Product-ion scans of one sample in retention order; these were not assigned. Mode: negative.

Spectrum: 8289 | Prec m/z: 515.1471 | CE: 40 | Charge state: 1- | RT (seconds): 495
Mass	Rel. Int. [%]
311.186	4.8
310.931	15.6
300.979	4.9
242.943	45.7
174.955	100.0
146.960	40.1

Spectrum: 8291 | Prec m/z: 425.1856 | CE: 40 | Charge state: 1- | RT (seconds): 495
Mass	Rel. Int. [%]
425.190	20.2
404.998	8.9
384.994	9.3
379.180	100.0
349.171	17.7
347.159	9.8
301.004	17.4
288.940	11.6
174.956	15.3
168.177	6.5
146.962	9.2
112.986	10.8

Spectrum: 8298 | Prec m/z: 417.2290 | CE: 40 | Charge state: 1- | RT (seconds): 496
Mass	Rel. Int. [%]
417.230	100.0
399.223	41.6
397.010	11.8
301.022	9.4
300.988	48.8
152.996	14.6
144.946	10.8
98.000	58.8
96.975	9.3

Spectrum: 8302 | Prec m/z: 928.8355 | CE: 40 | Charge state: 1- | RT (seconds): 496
Mass	Rel. Int. [%]
710.177	74.0
492.122	45.9
350.853	52.9
301.024	79.2
300.976	100.0
235.091	61.0
112.860	43.9
77.952	50.5

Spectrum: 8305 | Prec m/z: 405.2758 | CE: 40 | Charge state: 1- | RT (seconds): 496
Mass	Rel. Int. [%]
405.275	89.0
384.996	28.8
345.002	23.1
337.206	19.9
301.007	100.0
300.965	33.9
268.957	25.9
219.767	17.0
145.062	21.2
132.979	15.7
127.052	39.9
109.041	13.6

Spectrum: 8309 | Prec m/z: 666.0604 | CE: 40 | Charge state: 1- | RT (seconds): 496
Mass	Rel. Int. [%]
666.060	100.0
495.695	16.4
301.018	30.2
300.975	81.2
96.003	16.4
88.115	17.1
83.960	23.4

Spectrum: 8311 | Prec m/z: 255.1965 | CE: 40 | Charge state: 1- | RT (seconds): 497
Mass	Rel. Int. [%]
255.200	100.0
237.191	6.8
235.002	18.1
214.995	25.2
211.206	27.0
206.988	6.9
194.989	11.4
186.940	25.0
184.002	6.7
170.988	12.6
166.994	13.3
156.957	6.5
116.995	5.7
113.113	5.1
92.995	9.3
78.958	10.9
71.049	10.7
58.905	5.8
51.903	5.3

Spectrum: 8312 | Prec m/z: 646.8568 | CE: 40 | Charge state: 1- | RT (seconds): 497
Mass	Rel. Int. [%]
301.004	100.0
225.114	20.3
90.962	22.1
90.955	18.5

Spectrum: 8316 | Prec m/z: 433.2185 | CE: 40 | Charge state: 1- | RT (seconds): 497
Mass	Rel. Int. [%]
365.231	100.0
300.999	11.1
297.244	81.0
279.237	8.1
214.039	48.7
152.997	7.6
112.985	74.1

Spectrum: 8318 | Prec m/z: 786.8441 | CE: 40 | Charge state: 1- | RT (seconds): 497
Mass	Rel. Int. [%]
583.695	9.6
406.652	9.9
300.998	31.9
215.994	100.0

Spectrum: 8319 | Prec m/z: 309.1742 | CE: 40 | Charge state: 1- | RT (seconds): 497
Mass	Rel. Int. [%]
309.174	100.0
301.005	4.5
291.201	2.2
288.997	4.7
268.986	3.6
240.992	4.0
240.934	2.2
209.119	2.0
204.990	3.4
174.957	1.9
172.942	3.6
150.955	2.0
112.986	5.1
110.976	5.2
104.953	37.3
96.959	46.1
79.957	3.9

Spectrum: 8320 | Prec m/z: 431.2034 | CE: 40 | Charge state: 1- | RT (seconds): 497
Mass	Rel. Int. [%]
399.217	100.0
363.222	35.6
300.997	28.6
299.207	16.4
295.231	30.9
226.969	41.8
158.977	92.5
152.997	36.3
130.984	39.3
114.988	21.2
112.984	45.7
110.976	39.6
99.009	29.9
98.001	26.1
92.868	9.2

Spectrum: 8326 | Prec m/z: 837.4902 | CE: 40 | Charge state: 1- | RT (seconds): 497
Mass	Rel. Int. [%]
710.048	28.5
616.931	17.9
554.332	18.3
470.911	15.8
370.238	17.4
301.007	100.0
300.965	31.5
279.235	19.6
188.234	17.2

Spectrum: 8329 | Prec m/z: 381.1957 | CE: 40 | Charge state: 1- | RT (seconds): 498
Mass	Rel. Int. [%]
381.195	100.0
379.184	4.0
361.000	2.2
353.205	4.2
351.186	9.7
349.170	7.6
347.158	3.9
340.989	2.8
335.224	2.2
329.147	2.2
317.215	1.8
313.241	2.2
301.008	2.6
300.974	1.9
300.058	2.0
297.247	2.0
295.230	3.4
257.073	2.2
244.949	2.2
225.011	4.6
214.170	6.0
214.144	17.5
176.961	5.8
174.958	4.9
160.978	4.7
146.962	4.1
118.966	3.0
97.050	1.6

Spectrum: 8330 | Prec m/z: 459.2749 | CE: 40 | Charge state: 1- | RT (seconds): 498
Mass	Rel. Int. [%]
439.016	14.3
399.217	100.0
391.267	25.5
301.219	17.3
300.978	62.8
299.206	28.2
179.185	9.8
166.796	11.8
164.962	9.8
164.916	9.4
99.009	35.0
98.000	21.6

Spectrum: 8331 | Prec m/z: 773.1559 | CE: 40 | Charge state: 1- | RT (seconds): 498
Mass	Rel. Int. [%]
767.915	13.6
710.670	17.1
710.548	17.1
560.292	15.5
351.431	13.8
339.738	13.6
334.066	14.8
307.925	13.4
300.988	100.0
62.050	12.9

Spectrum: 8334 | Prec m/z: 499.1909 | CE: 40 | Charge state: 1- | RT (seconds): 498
Mass	Rel. Int. [%]
363.221	41.4
300.982	54.1
295.230	30.2
276.084	16.5
231.932	15.2
226.968	51.1
213.924	14.9
158.978	100.0
130.984	30.1
114.988	23.9
112.984	79.4
59.074	14.2

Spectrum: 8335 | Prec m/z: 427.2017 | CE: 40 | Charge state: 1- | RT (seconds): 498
Mass	Rel. Int. [%]
381.196	100.0
353.205	4.7
351.189	6.6
301.017	4.7
290.953	9.0
222.961	22.4
154.975	9.8
112.985	27.8
86.986	11.2

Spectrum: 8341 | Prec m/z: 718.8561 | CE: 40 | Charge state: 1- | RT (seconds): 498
Mass	Rel. Int. [%]
710.532	20.7
655.318	17.7
300.992	100.0
255.234	20.8
174.956	23.2
86.052	15.3

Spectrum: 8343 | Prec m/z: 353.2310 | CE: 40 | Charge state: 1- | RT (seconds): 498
Mass	Rel. Int. [%]
333.000	8.5
300.994	34.5
295.230	4.6
292.989	5.0
285.243	100.0
285.209	8.5
266.989	6.5
225.001	4.9
216.944	22.9
180.042	4.6
148.956	40.6
133.150	4.3
120.962	16.3
99.008	4.2
96.960	13.1
56.053	4.8

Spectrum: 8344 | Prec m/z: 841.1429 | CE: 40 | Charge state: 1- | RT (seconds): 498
Mass	Rel. Int. [%]
769.942	24.8
710.331	45.9
301.006	100.0
300.963	41.8
291.282	22.4
159.192	23.2

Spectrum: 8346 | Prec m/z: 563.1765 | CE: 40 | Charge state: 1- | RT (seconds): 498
Mass	Rel. Int. [%]
449.190	24.7
427.205	19.5
381.196	100.0
300.976	19.3
290.949	54.8
222.964	28.8
174.955	51.5
158.916	8.7
154.974	17.4
150.106	8.7
146.960	42.4
116.984	7.8
112.984	54.9
86.986	10.4
57.898	8.2

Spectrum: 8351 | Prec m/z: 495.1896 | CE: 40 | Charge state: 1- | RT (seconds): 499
Mass	Rel. Int. [%]
449.188	8.0
427.205	15.4
381.196	100.0
351.191	7.1
301.013	11.5
300.970	11.7
290.952	14.5
222.963	10.2
174.955	32.3
160.976	5.0
154.974	9.0
146.960	19.3
112.984	27.1

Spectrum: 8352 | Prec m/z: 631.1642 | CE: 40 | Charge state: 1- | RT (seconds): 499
Mass	Rel. Int. [%]
580.288	6.9
452.895	6.9
449.192	8.3
381.202	14.4
301.001	26.4
214.182	100.0
204.029	6.9
174.957	15.5

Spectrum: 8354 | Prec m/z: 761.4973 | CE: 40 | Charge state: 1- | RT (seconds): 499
Mass	Rel. Int. [%]
710.637	31.5
300.992	100.0
279.236	15.2
260.080	10.5
239.211	11.2
205.255	11.9
62.885	10.4

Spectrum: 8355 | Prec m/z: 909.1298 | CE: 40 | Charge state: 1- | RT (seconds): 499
Mass	Rel. Int. [%]
813.327	29.3
710.739	43.9
518.194	27.4
301.011	100.0
300.968	61.4
187.783	26.4
146.918	25.8

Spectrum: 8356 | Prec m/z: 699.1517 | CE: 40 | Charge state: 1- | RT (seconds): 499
Mass	Rel. Int. [%]
670.490	22.3
533.680	21.9
301.007	81.6
216.248	35.8
216.228	100.0
216.206	74.5
133.899	19.1

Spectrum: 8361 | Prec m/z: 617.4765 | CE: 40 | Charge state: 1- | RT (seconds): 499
Mass	Rel. Int. [%]
617.477	52.2
319.230	4.6
317.215	5.1
301.013	4.5
297.244	100.0
215.272	20.5

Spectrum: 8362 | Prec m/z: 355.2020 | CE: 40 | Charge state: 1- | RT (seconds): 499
Mass	Rel. Int. [%]
355.200	100.0
334.995	5.0
314.989	3.2
300.992	12.3
297.243	40.7
279.235	2.3
231.007	3.0
228.995	2.7
218.985	5.1
178.995	2.2
166.086	2.3
115.144	2.3
98.930	2.3
59.965	2.4

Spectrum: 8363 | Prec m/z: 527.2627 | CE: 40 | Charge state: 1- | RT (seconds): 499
Mass	Rel. Int. [%]
527.262	41.3
467.205	100.0
459.281	18.6
399.218	72.6
301.218	47.5
300.997	34.9
299.206	10.2
277.221	11.2
216.255	11.1
216.233	31.9
216.212	29.7
216.191	10.1
216.157	8.9
213.750	10.3
127.038	10.8
99.009	25.8
98.001	23.1
84.896	7.3

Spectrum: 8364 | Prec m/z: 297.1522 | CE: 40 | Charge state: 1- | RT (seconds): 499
Mass	Rel. Int. [%]
295.227	27.5
279.233	100.0
251.239	27.2
216.204	32.3
155.107	55.7

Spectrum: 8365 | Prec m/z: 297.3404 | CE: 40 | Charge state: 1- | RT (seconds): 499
Mass	Rel. Int. [%]
295.227	26.0
279.233	100.0
251.238	29.9
171.104	20.9
155.107	48.2

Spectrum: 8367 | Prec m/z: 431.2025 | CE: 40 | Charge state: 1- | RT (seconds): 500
Mass	Rel. Int. [%]
410.999	9.3
399.217	81.8
363.215	58.5
300.983	25.4
299.203	8.7
295.232	31.6
226.968	35.5
214.999	14.0
214.974	87.2
168.828	7.6
158.978	52.1
152.996	13.4
135.885	7.2
130.984	25.2
114.989	14.2
112.984	70.0
110.975	100.0
99.008	29.6
98.001	34.8
78.958	9.9
62.976	7.3

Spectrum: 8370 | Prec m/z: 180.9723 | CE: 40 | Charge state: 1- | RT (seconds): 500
Mass	Rel. Int. [%]
112.984	100.0

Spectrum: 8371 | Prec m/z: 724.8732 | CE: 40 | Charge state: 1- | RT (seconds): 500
Mass	Rel. Int. [%]
305.486	8.8
300.983	41.8
213.561	100.0
213.534	72.7
139.379	8.6
119.089	9.6
80.275	8.3
74.680	7.5
71.245	8.5
62.453	27.6
55.955	8.6
52.132	8.6

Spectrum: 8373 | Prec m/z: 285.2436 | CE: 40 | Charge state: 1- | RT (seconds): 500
Mass	Rel. Int. [%]
285.244	100.0
267.237	1.0
264.994	3.2
244.984	3.6
239.241	2.7
223.209	0.8
216.992	3.1
216.945	1.9
178.993	2.1
159.156	0.7
148.957	6.0
128.954	0.8
120.962	3.4
117.903	0.9
78.958	1.7

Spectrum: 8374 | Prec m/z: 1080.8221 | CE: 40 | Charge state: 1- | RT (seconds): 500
Mass	Rel. Int. [%]
937.742	5.9
872.868	6.8
768.569	23.1
513.699	5.1
372.151	5.5
301.015	8.9
300.978	16.6
297.244	100.0
281.253	17.7
279.237	15.0
251.855	5.7
239.157	6.2
231.285	5.3
216.096	6.1
215.178	14.3
215.153	51.6

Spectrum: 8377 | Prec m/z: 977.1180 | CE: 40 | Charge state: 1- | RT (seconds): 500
Mass	Rel. Int. [%]
910.543	10.4
784.585	8.3
709.966	9.8
709.834	19.1
300.989	70.0
279.233	100.0
255.233	47.2
240.793	8.0
169.980	9.4
118.887	8.6
90.076	7.7
78.958	22.4
75.098	7.5

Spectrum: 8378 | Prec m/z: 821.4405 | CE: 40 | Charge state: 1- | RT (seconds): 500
Mass	Rel. Int. [%]
451.169	28.8
403.243	28.5
300.978	47.9
297.246	33.2
217.123	100.0
217.096	97.8

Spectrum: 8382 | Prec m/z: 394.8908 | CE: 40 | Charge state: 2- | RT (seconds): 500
Mass	Rel. Int. [%]
711.442	24.6
501.323	8.1
374.997	9.4
369.888	8.6
357.285	7.2
354.990	9.9
326.192	17.3
314.990	11.4
301.022	17.1
300.981	69.9
258.915	13.4
238.992	9.1
234.031	7.9
190.928	100.0
146.938	77.1
127.399	6.0
127.343	6.4
112.985	7.2
102.948	59.8
84.105	7.5
64.424	7.4
62.598	22.3
56.555	7.3

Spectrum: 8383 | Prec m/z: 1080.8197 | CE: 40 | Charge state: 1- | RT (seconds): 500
Mass	Rel. Int. [%]
768.553	29.3
710.407	14.5
710.280	6.8
301.014	9.8
300.972	20.5
297.243	100.0
281.253	18.2
279.236	12.3
83.966	5.5

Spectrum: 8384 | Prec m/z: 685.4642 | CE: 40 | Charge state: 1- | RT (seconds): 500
Mass	Rel. Int. [%]
617.484	30.2
365.230	98.2
301.017	30.9
300.974	72.1
297.243	100.0
279.236	16.7
153.048	13.8

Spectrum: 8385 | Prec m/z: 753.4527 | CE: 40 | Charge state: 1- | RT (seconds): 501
Mass	Rel. Int. [%]
711.132	22.1
710.991	34.4
365.235	16.0
301.021	21.7
300.978	100.0
297.246	18.4
67.068	11.6

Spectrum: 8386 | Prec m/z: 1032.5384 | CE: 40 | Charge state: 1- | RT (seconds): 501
Mass	Rel. Int. [%]
300.977	100.0
269.112	36.7
221.789	33.3
185.983	35.1
159.180	35.3
153.135	32.4
112.986	38.8

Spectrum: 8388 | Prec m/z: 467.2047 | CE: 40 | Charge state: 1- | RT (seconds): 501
Mass	Rel. Int. [%]
467.205	73.0
399.218	100.0
301.218	59.7
301.006	37.3
300.963	14.8
120.944	6.9

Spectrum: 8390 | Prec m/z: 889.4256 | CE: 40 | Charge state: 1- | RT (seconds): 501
Mass	Rel. Int. [%]
709.903	39.2
486.903	28.5
469.193	30.3
301.035	26.3
300.980	100.0
100.135	28.4
63.985	22.4

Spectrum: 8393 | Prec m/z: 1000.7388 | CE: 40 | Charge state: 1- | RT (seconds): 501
Mass	Rel. Int. [%]
1000.741	58.3
990.134	10.9
710.114	19.0
709.993	12.3
301.015	32.0
300.971	41.0
279.234	100.0
211.987	9.6
78.958	17.3

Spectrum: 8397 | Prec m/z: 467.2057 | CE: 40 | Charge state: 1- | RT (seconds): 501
Mass	Rel. Int. [%]
467.206	82.9
404.938	6.9
399.218	100.0
301.217	54.3
301.010	31.2
300.966	19.2
100.882	6.0
80.046	7.2
54.993	6.4

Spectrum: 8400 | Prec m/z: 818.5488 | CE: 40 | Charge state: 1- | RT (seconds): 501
Mass	Rel. Int. [%]
301.016	55.5
300.974	100.0
293.235	24.4
273.766	25.9
159.136	25.0

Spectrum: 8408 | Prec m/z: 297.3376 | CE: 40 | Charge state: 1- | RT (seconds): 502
Mass	Rel. Int. [%]
295.234	38.5
279.232	100.0
251.238	55.5

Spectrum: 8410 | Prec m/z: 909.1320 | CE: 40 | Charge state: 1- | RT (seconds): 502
Mass	Rel. Int. [%]
638.660	54.1
318.900	35.7
301.011	100.0
300.970	69.7
250.228	39.8
111.132	37.9

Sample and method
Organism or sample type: Triticum aestivum
Mass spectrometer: Thermo Q Exactive HF-X Orbitrap
Extract: 80% methanol
Method: negative polarity, C18
Strain: Zhoumai 22
Material: grain
Run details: chromatography: Reversed phase; Thermo Hypersil GOLD C18 (100 x 2.1mm, 1.9um); cultivar: ZM22
Title: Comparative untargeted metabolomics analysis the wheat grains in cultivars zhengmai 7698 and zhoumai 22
